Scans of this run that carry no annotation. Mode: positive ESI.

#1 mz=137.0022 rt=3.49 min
69.9867 4
71.0063 4
74.0032 3
76.0752 2
76.9990 5
77.9866 39
78.9798 5
86.0033 19
86.9915 89
87.9279 3
88.0047 3
89.9962 2
95.0087 100
95.9755 4
95.9980 59
96.1248 3
97.0003 2
97.9966 6
98.0519 2
99.0043 7
100.9452 4
104.0159 51
105.0018 2
105.0339 2
116.0056 25
118.9473 1
119.9236 2
125.0129 6

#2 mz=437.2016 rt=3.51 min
79.0096 42
79.0218 100
85.0565 20
123.0585 26
147.0478 43
149.0618 34
163.0776 48
175.0802 40
180.0444 22
184.0897 21
189.0979 65
196.0775 23
197.0237 25
203.0702 23
207.0684 29
209.0935 43
215.1089 20
228.1184 32
260.0947 24
271.1676 41
299.1591 22
311.0551 24
313.1858 84
331.1931 68
349.1671 29
350.2029 27
359.1747 61
433.8569 27

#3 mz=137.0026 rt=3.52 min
74.9700 3
76.9173 5
76.9919 4
77.9081 3
77.9874 47
78.0400 6
82.1028 3
86.0039 39
86.9498 4
86.9922 85
87.9276 6
87.9983 3
95.0090 100
95.9980 69
96.9983 9
100.9857 5
102.0657 4
102.9531 7
104.0146 60
105.0133 7
105.0466 4
107.9914 6
108.0109 9
116.0051 11
117.0009 7
120.9623 6
125.0119 14
129.0055 4

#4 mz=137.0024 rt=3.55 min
72.9441 4
74.0125 6
77.9865 13
79.0190 4
86.0030 40
86.9926 100
87.9271 11
87.9989 12
89.9832 4
90.0041 4
95.0091 97
95.0313 3
95.1258 5
95.9975 91
96.9986 4
99.0039 4
100.0019 4
103.9439 10
104.0139 38
104.9938 5
108.9891 5
116.0070 25
118.9475 3
118.9947 12
120.9706 5
125.0131 4

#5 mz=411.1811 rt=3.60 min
76.0840 1
86.0474 1
109.8729 1
123.1178 1
133.1031 1
149.0609 1
151.0060 1
159.1059 1
177.9986 1
185.0609 1
197.0596 1
201.0602 1
244.1441 1
249.1874 1
269.0956 1
281.1135 1
293.0459 1
311.0564 1
324.0559 1
331.2278 1
333.1586 1
379.1173 1
380.1215 1
383.1796 15
384.1831 3
397.1510 1
401.2031 1
411.1793 100

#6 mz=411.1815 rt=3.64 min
85.0505 8
95.0731 8
123.0802 9
127.0373 9
152.0460 8
155.0382 8
189.0936 9
209.0367 8
211.0673 9
227.1077 15
231.0811 9
245.0953 8
246.1257 22
252.1469 8
257.1141 8
265.0663 12
269.0743 9
269.1918 8
278.1491 9
289.0749 11
289.1151 9
294.1137 8
296.0240 10
351.1229 9
359.1911 18
379.0975 9
394.2311 23
411.1791 100

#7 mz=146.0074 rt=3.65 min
72.9370 21
76.9985 14
77.9886 20
85.9955 8
86.0728 8
86.9939 38
87.9261 8
87.9972 13
88.9675 6
90.9445 18
95.0095 100
96.0005 51
96.1005 7
97.0054 27
103.9257 10
104.0122 6
106.9714 11
106.9990 9
107.9095 5
108.9585 21
122.9564 7
134.9204 25
137.9283 6

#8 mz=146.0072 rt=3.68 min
70.9523 10
71.9263 13
77.9858 17
78.0134 16
79.0189 11
86.0038 22
86.9911 28
87.9271 11
95.0071 100
95.1114 12
96.9998 17
103.9906 22
104.0113 20
104.1327 9
104.9845 23
108.9348 18
108.9618 24
109.1119 15
114.9144 16
116.0056 30
116.9097 8
120.9442 10
125.0125 34
125.9546 13
134.9216 13
142.9458 15

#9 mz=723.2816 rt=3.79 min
137.0246 38
137.0610 29
153.0552 50
165.0551 47
221.1173 33
285.0740 73
296.0295 34
297.0393 38
297.0771 28
298.0492 27
299.0564 60
311.0561 77
313.0710 78
315.0836 63
327.0865 62
329.1060 32
353.1366 33
354.1425 30
355.1209 61
365.1001 31
367.1190 100
381.1346 39
417.0966 40
611.1631 39
649.2148 38
666.2124 32
667.2189 96
723.2801 75

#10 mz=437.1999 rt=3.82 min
79.0185 8
95.0489 13
123.0431 12
151.0385 11
165.0193 12
173.0637 10
179.0363 44
239.1053 8
241.0866 11
255.1374 8
261.1145 10
270.0515 8
282.0541 40
283.0563 9
285.0765 26
297.0753 21
303.1928 10
311.0566 18
313.0701 30
325.0672 24
331.1934 10
338.1160 9
349.1075 11
353.1413 53
359.1830 10
369.1330 19
381.1352 57
437.1972 100

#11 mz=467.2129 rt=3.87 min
79.0209 9
205.0861 9
209.0982 8
225.0918 9
225.1318 11
229.0854 22
231.0626 10
233.0810 11
245.1177 8
246.0869 18
247.0948 11
253.1223 39
255.1024 16
257.1219 10
267.1741 8
269.1157 9
270.1237 18
271.1338 45
275.1260 11
285.1494 9
285.1842 16
289.1437 26
295.1665 17
313.1801 100
314.1834 13
345.2074 18
389.1953 78
390.1985 14

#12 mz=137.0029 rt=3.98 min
74.0122 8
74.9757 4
76.9975 14
77.9884 13
86.0047 6
86.9917 35
88.0862 3
94.9817 6
95.0091 100
95.9991 41
97.0024 7
100.9748 4
102.9527 4
104.0154 24
105.0150 6
116.0067 9
118.9960 6

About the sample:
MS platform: Maxis II HD Bruker q-TOF
Study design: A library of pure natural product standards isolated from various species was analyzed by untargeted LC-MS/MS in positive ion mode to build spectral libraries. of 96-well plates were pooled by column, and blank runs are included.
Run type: standard
Data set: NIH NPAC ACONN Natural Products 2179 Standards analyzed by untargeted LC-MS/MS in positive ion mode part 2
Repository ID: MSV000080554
